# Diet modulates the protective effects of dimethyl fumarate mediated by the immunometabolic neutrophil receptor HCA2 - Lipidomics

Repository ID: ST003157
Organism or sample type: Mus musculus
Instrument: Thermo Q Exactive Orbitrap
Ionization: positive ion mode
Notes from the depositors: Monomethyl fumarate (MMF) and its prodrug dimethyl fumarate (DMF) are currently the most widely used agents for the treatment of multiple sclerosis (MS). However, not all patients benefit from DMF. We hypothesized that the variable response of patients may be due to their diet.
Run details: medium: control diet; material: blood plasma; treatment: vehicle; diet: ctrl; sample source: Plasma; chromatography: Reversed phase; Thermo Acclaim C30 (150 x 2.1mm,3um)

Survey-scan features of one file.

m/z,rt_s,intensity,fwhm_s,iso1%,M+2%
1448.1667,798,3.2e5,11,95,53
1011.5995,798,3.1e5,19,44,-
577.4808,798,2.0e5,11,-,-
746.5714,801,3.4e6,14,48,12
609.5346,801,3.3e6,14,-,-
605.5519,801,1.4e6,14,41,-
768.5535,801,7.4e5,14,47,-
299.2580,801,6.1e5,14,-,-
760.6230,801,4.7e5,27,45,-
1255.0796,801,4.2e5,16,76,30
837.6830,801,4.2e5,19,-,-
604.5787,801,3.8e5,11,-,-
900.6849,801,2.7e5,16,50,-
588.5585,801,2.7e5,11,-,-
774.6015,801,2.0e5,25,66,-
667.5285,803,3.9e6,24,42,10
798.6385,803,2.9e6,22,53,-
890.6656,803,1.2e6,20,48,20
662.5734,803,9.6e5,25,-,-
780.6282,803,8.9e5,22,-,-
603.4975,803,6.2e5,15,40,-
790.5394,803,4.7e5,19,45,-
627.5359,803,3.8e5,48,50,-
645.5464,803,3.5e5,22,43,-
256.2997,803,2.9e5,102,-,-
1191.0501,803,2.4e5,10,82,-
858.5236,803,2.3e5,13,56,-
641.5883,806,6.9e5,17,46,15
1470.9084,806,6.4e5,12,84,36
792.5922,806,6.1e5,14,58,-
1492.8883,806,4.3e5,12,81,-
1487.9334,806,3.1e5,15,78,42
930.6167,806,2.6e5,30,-,-
666.5810,806,2.6e5,10,-,-
683.5028,806,2.5e5,24,42,-
912.6479,806,2.1e5,18,56,-
830.6497,808,6.0e6,14,53,15
824.6535,808,3.8e6,23,53,13
790.6581,808,1.3e6,14,58,18
628.6045,808,8.3e5,12,45,-
